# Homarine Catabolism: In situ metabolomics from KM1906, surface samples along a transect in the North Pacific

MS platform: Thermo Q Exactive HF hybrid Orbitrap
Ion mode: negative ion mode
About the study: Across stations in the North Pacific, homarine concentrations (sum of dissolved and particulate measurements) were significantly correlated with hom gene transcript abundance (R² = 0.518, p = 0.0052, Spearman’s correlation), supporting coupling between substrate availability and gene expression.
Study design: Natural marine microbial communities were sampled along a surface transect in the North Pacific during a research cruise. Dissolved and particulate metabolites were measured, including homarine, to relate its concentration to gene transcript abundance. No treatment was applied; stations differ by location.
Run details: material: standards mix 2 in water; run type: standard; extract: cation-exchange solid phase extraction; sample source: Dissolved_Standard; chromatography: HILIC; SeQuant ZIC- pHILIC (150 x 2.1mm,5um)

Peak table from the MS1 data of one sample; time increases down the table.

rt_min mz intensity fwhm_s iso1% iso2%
14.29 116.079 5.2e4 10 - -
14.30 236.912 1.0e5 14 - -
14.30 163.024 5.8e4 8 - -
14.32 203.056 2.9e5 13 - -
14.32 158.934 1.5e5 20 - -
14.33 340.931 2.6e5 21 - -
14.33 215.165 6.4e4 22 - -
14.35 150.962 7.9e4 26 - -
14.35 113.060 6.0e4 26 - -
14.35 215.083 5.9e4 7 - -
14.37 99.008 6.9e4 9 - -
14.40 132.056 3.3e5 7 - -
14.40 121.051 1.3e5 20 - -
14.40 186.078 7.7e4 8 - -
14.40 118.998 6.1e4 16 - -
14.40 149.008 6.0e4 24 - -
14.40 90.009 5.5e4 8 - -
14.41 122.975 8.5e4 19 - -
14.41 144.110 6.8e4 9 - -
14.41 214.833 5.2e4 6 - -
14.43 61.001 2.2e5 10 - -
14.43 65.013 1.9e5 4 - -
14.43 92.024 1.7e5 5 - -
14.43 226.875 9.1e4 19 - -
14.43 203.092 8.6e4 36 - -
14.43 111.019 8.2e4 8 - -
14.43 175.097 6.7e4 28 - -
14.43 185.118 6.4e4 6 - -
14.44 81.045 9.8e4 21 - -
14.46 155.946 8.6e4 31 - -
14.46 154.959 5.5e4 5 - -
14.47 123.901 2.5e5 35 - -
14.47 200.173 6.9e4 12 - -
14.49 184.976 2.4e5 14 - -
14.49 235.953 8.7e4 12 - -
14.49 156.954 7.1e4 8 - -
14.50 167.964 9.8e4 16 - -
14.50 134.972 9.7e4 30 - -
14.50 144.975 6.8e4 12 - -
14.50 257.925 5.7e4 6 - -
14.50 172.142 5.2e4 14 - -
14.52 91.021 4.0e5 10 - -
14.52 145.051 3.1e5 5 - -
14.52 91.029 2.9e5 4 - -
14.52 93.972 2.9e5 15 - -
14.52 120.056 2.7e5 7 - -
14.52 157.051 2.2e5 6 - -
14.52 134.035 2.1e5 4 - -
14.52 105.045 2.1e5 4 - -
14.52 130.040 2.1e5 6 - -
14.52 189.077 2.1e5 7 - -
14.52 121.051 1.9e5 3 - -
14.52 163.062 1.8e5 11 - -
14.52 159.067 1.7e5 10 - -
14.52 122.035 1.6e5 4 - -
14.52 187.061 1.1e5 22 - -
14.52 127.075 8.6e4 85 - -
14.52 173.045 8.5e4 10 - -
14.52 228.871 6.4e4 6 - -
14.52 95.983 6.3e4 14 - -
14.53 188.947 1.8e5 8 - -
14.53 61.017 1.1e5 16 - -
14.53 442.017 5.9e4 6 - -
14.55 223.998 1.8e5 16 - -
14.55 243.197 7.3e4 8 - -
14.55 126.904 6.4e4 17 - -
14.55 155.107 5.7e4 6 - -
14.57 311.169 8.2e4 45 - -
14.57 61.036 7.0e4 19 - -
14.57 293.176 5.4e4 13 - -
14.57 119.975 5.2e4 12 - -
14.58 189.040 3.4e5 12 - -
14.58 212.017 1.1e5 23 - -
14.58 310.902 9.2e4 29 - -
14.58 151.039 8.2e4 19 - -
14.58 189.113 5.3e4 7 - -
14.60 173.008 2.0e5 19 - -
14.60 72.008 7.6e4 15 - -
14.60 341.109 7.6e4 23 - -
14.61 187.024 9.4e4 17 - -
14.61 191.056 6.5e4 7 - -
14.63 406.902 7.6e4 23 - -
14.63 61.017 7.0e4 6 - -
14.63 221.060 5.5e4 11 - -
14.63 259.921 5.2e4 11 - -
14.64 99.008 1.0e5 15 - -
14.64 227.028 8.7e4 37 - -
14.64 195.992 7.1e4 16 - -
14.64 112.011 6.4e4 12 - -
14.64 102.063 5.5e4 8 - -
14.66 372.971 3.4e5 15 - -
14.67 91.021 3.3e5 10 - -
14.67 293.997 1.6e5 15 - -
14.67 123.055 7.5e4 9 - -
14.67 147.066 7.0e4 8 - -
14.67 144.975 6.2e4 19 - -
14.67 257.212 5.9e4 23 - -
14.69 99.044 1.0e5 70 - -
14.69 371.975 8.4e4 16 - -
14.69 135.035 6.5e4 29 - -
14.69 125.035 5.9e4 12 - -
14.69 172.969 5.6e4 8 - -
14.70 87.008 1.8e5 23 - -
14.70 373.972 5.6e4 9 - -
14.72 175.024 3.2e5 16 - -
14.72 271.228 6.8e4 29 - -
14.72 259.023 6.6e4 11 - -
14.74 96.976 4.2e5 42 - -
14.74 276.932 1.0e5 44 - -
14.74 95.024 1.0e5 27 - -
14.74 65.997 7.4e4 9 - -
14.74 154.959 7.1e4 11 - -
14.75 209.009 8.2e4 18 - -
14.75 116.079 6.6e4 23 - -
14.75 201.113 6.2e4 7 - -
14.75 299.259 6.1e4 16 - -
14.77 242.176 7.6e4 6 - -
14.77 229.181 6.0e4 7 - -
14.80 414.888 9.0e4 15 - -
14.80 134.046 6.9e4 17 - -
14.80 201.149 6.7e4 9 - -
14.80 408.889 5.3e4 6 - -
14.81 96.976 4.1e5 7 - -
14.81 237.124 1.0e5 83 - -
14.81 212.018 9.6e4 20 - -
14.81 391.833 9.1e4 34 - -
14.83 313.857 6.7e4 17 - -
14.87 132.056 4.2e5 5 - -
14.87 161.893 2.9e5 25 - -
14.87 61.001 2.5e5 8 - -
14.87 131.035 2.4e5 6 - -
14.87 386.833 2.2e5 30 - -
14.87 145.051 1.8e5 6 - -
14.87 157.051 1.7e5 5 - -
14.87 118.040 1.3e5 6 - -
14.87 172.007 6.2e4 23 - -
14.87 108.019 5.6e4 11 - -
14.89 338.989 3.4e5 18 - -
14.89 314.848 1.5e5 26 - -
14.89 166.957 6.3e4 8 - -
14.89 61.036 6.2e4 14 - -
14.89 412.886 5.8e4 13 - -
14.91 392.836 2.3e5 29 - -
14.91 241.870 1.1e5 21 - -
14.91 99.008 7.4e4 7 - -
14.92 320.850 1.4e5 24 - -
14.92 162.956 5.4e4 8 - -
14.97 158.892 3.1e5 22 - -
14.97 339.797 6.1e4 18 - -
14.97 154.959 5.8e4 8 - -
14.98 156.894 4.2e5 24 - -
14.98 164.895 3.0e5 23 - -
14.98 340.796 1.2e5 21 - -
14.98 400.763 7.4e4 18 - -
14.98 135.970 5.3e4 13 - -
15.00 388.833 4.1e5 34 - -
15.00 318.848 3.7e5 25 - -
15.00 61.001 3.0e5 40 - -
15.00 389.834 2.8e5 31 - -
15.00 338.796 1.1e5 17 - -
15.00 235.871 6.9e4 12 - -
15.00 342.799 5.9e4 13 - -
15.01 387.834 3.5e5 32 - -
15.01 316.847 2.5e5 27 - -
15.01 295.264 8.8e4 10 - -
15.01 468.810 7.5e4 10 - -
15.01 411.888 5.8e4 4 - -
15.03 94.029 7.8e4 16 - -
15.03 283.630 6.7e4 7 - -
15.03 72.008 5.8e4 12 - -
15.04 141.000 2.9e5 29 - -
15.04 173.046 6.9e4 7 - -
15.06 96.976 3.9e5 12 - -
15.06 317.849 1.8e5 25 - -
15.06 133.051 1.3e5 11 - -
15.06 337.797 9.4e4 16 - -
15.06 249.977 8.5e4 16 - -
15.06 282.252 7.0e4 9 - -
15.07 384.835 2.9e5 33 - -
15.07 315.849 2.5e5 23 - -
15.07 325.185 1.1e5 9 - -
15.07 212.015 1.0e5 13 - -
15.07 318.512 9.9e4 15 - -
15.07 262.853 9.6e4 11 - -
15.07 397.763 7.4e4 5 - -
15.07 224.930 7.0e4 16 - -
15.07 93.020 6.6e4 10 - -
15.07 102.063 5.8e4 11 - -
15.09 155.107 7.3e4 5 - -
15.09 74.024 6.2e4 8 - -
15.10 283.049 9.9e4 17 - -
15.10 316.890 6.4e4 14 - -
15.10 123.979 5.7e4 28 - -
15.12 172.970 7.4e4 58 - -
15.14 212.017 1.2e5 32 - -
15.15 91.029 3.9e5 4 - -
15.15 145.051 3.7e5 9 - -
15.15 68.013 3.4e5 6 - -
15.15 92.024 3.0e5 5 - -
15.15 148.051 2.8e5 5 - -
15.15 136.051 2.6e5 11 - -
15.15 163.062 2.5e5 9 - -
15.15 65.013 2.3e5 7 - -
15.15 120.056 2.2e5 13 - -
15.15 66.009 2.1e5 6 - -
15.15 134.035 2.1e5 18 - -
15.15 122.035 2.0e5 15 - -
15.15 82.029 2.0e5 8 - -
15.15 123.055 1.8e5 13 - -
15.15 638.031 1.7e5 16 - -
15.15 107.024 1.7e5 12 - -
15.15 150.066 1.6e5 12 - -
15.15 110.035 1.6e5 13 - -
15.15 82.040 1.4e5 21 - -
15.15 159.066 1.3e5 18 - -
15.15 111.019 1.3e5 8 - -
15.15 186.078 1.3e5 14 - -
15.15 125.035 1.2e5 7 - -
15.15 121.040 1.2e5 15 - -
15.15 161.008 1.1e5 21 - -
15.15 137.035 1.0e5 14 - -
15.15 93.008 9.0e4 22 - -
15.15 187.061 7.8e4 13 - -
15.15 108.019 7.2e4 8 - -
15.15 99.008 6.0e4 25 - -
15.15 147.066 5.8e4 6 - -
15.15 292.891 5.8e4 6 - -
15.17 212.132 1.3e5 46 - -
15.17 313.855 6.8e4 6 - -
15.20 81.045 1.3e5 17 - -
15.20 126.904 7.2e4 12 - -
15.20 112.998 7.0e4 9 - -
15.20 98.955 6.4e4 10 - -
15.20 191.056 6.2e4 27 - -
15.21 96.976 4.1e5 10 - -
15.21 406.903 7.9e4 53 - -
15.24 227.032 9.8e4 14 - -
15.24 166.957 8.2e4 47 - -
15.24 189.040 7.6e4 5 - -
15.24 93.017 6.2e4 13 - -
15.24 155.946 5.3e4 13 - -
15.26 176.895 9.6e4 41 - -
15.26 201.149 7.5e4 23 - -
15.26 172.142 6.7e4 11 - -
15.27 271.228 5.8e4 7 - -
15.29 96.976 4.2e5 6 - -
15.29 436.858 5.5e4 10 - -
15.30 473.283 1.1e5 67 - -
15.30 215.165 9.4e4 32 - -
15.30 290.903 5.6e4 8 - -
15.32 145.051 3.2e5 4 - -
15.32 163.062 1.9e5 4 - -
15.32 131.035 1.7e5 12 - -
15.32 186.078 1.4e5 6 - -
15.32 124.051 1.1e5 9 - -
15.32 162.067 1.1e5 14 - -
15.32 224.930 9.2e4 19 - -
15.32 102.027 7.5e4 47 - -
15.33 105.045 1.5e5 7 - -
15.33 100.933 7.0e4 17 - -
15.33 285.244 6.6e4 9 - -
15.35 143.915 1.9e5 39 - -
15.35 138.970 8.6e4 23 - -
15.37 205.035 1.4e5 36 - -
15.37 227.030 1.1e5 32 - -
15.37 249.977 8.4e4 33 - -
15.37 61.036 7.2e4 27 - -
15.37 125.899 7.1e4 30 - -
15.38 147.066 8.7e4 19 - -
15.38 133.051 8.6e4 10 - -
15.38 270.926 8.6e4 17 - -
15.38 295.265 7.1e4 23 - -
15.38 124.002 6.5e4 14 - -
15.41 220.936 7.3e4 6 - -
15.41 189.040 6.8e4 25 - -
15.41 257.212 6.7e4 47 - -
15.41 159.029 5.2e4 18 - -
15.43 96.976 3.9e5 7 - -
15.43 99.044 7.9e4 65 - -
15.43 89.990 6.0e4 8 - -
15.43 72.008 5.7e4 14 - -
15.44 91.021 4.0e5 42 - -
15.44 61.001 2.9e5 12 - -
15.44 235.953 7.5e4 8 - -
15.44 396.866 6.6e4 14 - -
15.44 165.040 5.6e4 13 - -
15.46 99.925 2.9e5 107 - -
15.46 196.903 2.4e5 102 - -
15.47 362.051 8.6e4 6 - -
15.47 283.630 6.8e4 16 - -
15.47 235.121 6.5e4 16 - -
15.49 192.911 3.0e5 94 - -
15.49 227.033 1.0e5 10 - -
15.49 94.029 7.1e4 21 - -
15.49 271.228 7.1e4 19 - -
15.49 376.857 5.8e4 7 - -
15.49 102.063 5.5e4 10 - -
15.49 132.029 5.4e4 10 - -
15.50 96.976 3.6e5 4 - -
15.50 116.982 3.3e5 213 - -
15.50 350.861 3.2e5 83 - -
15.50 216.853 1.4e5 42 - -
15.50 146.986 7.0e4 19 - -
15.50 187.061 6.1e4 6 - -
15.50 341.109 5.2e4 11 - -
15.52 543.952 8.8e4 6 - -
15.52 316.890 8.5e4 54 - -
15.52 293.176 6.4e4 11 - -
15.52 61.017 5.7e4 14 - -
15.54 392.864 5.6e4 7 - -
15.55 114.933 2.4e5 85 - -
15.55 144.975 7.5e4 43 - -
15.55 428.838 5.9e4 9 - -
15.57 226.875 9.6e4 14 - -
15.57 335.902 7.4e4 34 - -
15.57 116.079 7.3e4 23 - -
15.57 237.124 5.8e4 6 - -
15.58 72.008 7.1e4 6 - -
15.58 107.043 6.4e4 6 - -
15.58 122.035 5.6e4 8 - -
15.60 270.889 1.4e5 33 - -
15.63 96.976 4.1e5 10 - -
15.63 351.861 1.3e5 43 - -
15.63 164.951 5.4e4 7 - -
15.64 63.961 5.3e4 11 - -
15.66 297.918 5.5e4 5 - -
15.67 141.000 2.4e5 76 - -
15.67 196.910 9.2e4 18 - -
15.67 199.097 6.3e4 12 - -
15.69 212.018 1.0e5 22 - -
15.69 138.970 6.4e4 7 - -
15.69 269.034 6.0e4 12 - -
15.69 94.029 5.5e4 19 - -
15.71 273.883 4.1e5 97 - -
15.71 274.881 2.1e5 73 - -
15.71 280.903 6.0e4 14 - -
15.71 440.873 5.6e4 13 - -
15.72 159.893 1.1e5 18 - -
15.72 398.873 7.8e4 21 - -
15.74 212.130 9.2e4 6 - -
15.74 204.015 8.4e4 14 - -
15.74 172.007 6.8e4 23 - -
15.74 328.926 6.7e4 37 - -
15.74 138.066 5.9e4 5 - -
15.75 132.029 1.2e5 12 - -
15.75 201.149 8.0e4 26 - -
15.75 311.169 7.0e4 51 - -
15.75 99.008 6.8e4 11 - -
15.75 82.029 6.7e4 8 - -
15.75 89.990 5.4e4 14 - -
15.75 135.035 5.4e4 21 - -
15.77 206.163 5.7e4 10 - -
15.78 198.954 2.1e5 207 - -
15.78 61.001 1.9e5 6 - -
15.78 131.035 1.4e5 10 - -
15.78 269.249 9.2e4 97 - -
15.78 229.181 6.3e4 40 - -
15.80 237.124 7.1e4 8 - -
15.80 259.921 5.2e4 10 - -
15.81 102.063 7.2e4 5 - -
15.81 138.987 6.2e4 82 - -
15.81 146.985 6.0e4 7 - -
15.81 118.998 5.8e4 7 - -
15.81 249.977 5.6e4 5 - -
15.83 118.926 1.4e5 55 - -
15.83 215.165 6.9e4 28 - -
15.83 154.959 6.1e4 8 - -
15.84 118.941 8.5e4 30 - -
15.84 352.858 5.6e4 15 - -
15.86 392.865 6.8e4 29 - -
15.86 177.040 6.0e4 14 - -
15.86 228.871 5.9e4 24 - -
15.88 320.896 1.1e5 29 - -
15.89 145.051 2.3e5 8 - -
15.89 107.024 1.1e5 6 - -
15.89 122.035 9.9e4 20 - -
15.89 212.132 9.3e4 14 - -
15.89 173.045 5.8e4 12 - -
15.89 116.079 5.7e4 16 - -
15.89 95.975 5.6e4 6 - -
15.91 224.930 8.4e4 23 - -
15.91 138.970 7.8e4 12 - -
15.91 386.833 6.0e4 6 - -
15.91 61.009 5.3e4 10 - -
15.92 105.045 1.4e5 11 - -
15.92 130.040 1.3e5 15 - -
15.92 150.066 9.3e4 18 - -
15.92 134.972 8.7e4 61 - -
15.92 107.043 8.2e4 8 - -
15.92 144.110 8.0e4 62 - -
15.92 127.075 7.2e4 26 - -
15.94 96.976 4.0e5 9 - -
15.94 61.017 1.5e5 9 - -
15.94 61.017 1.1e5 13 - -
15.94 211.912 7.9e4 5 - -
15.94 172.142 5.8e4 28 - -
15.95 99.008 7.0e4 13 - -
15.95 270.926 5.5e4 7 - -
15.95 175.024 5.4e4 17 - -
15.97 95.024 8.8e4 18 - -
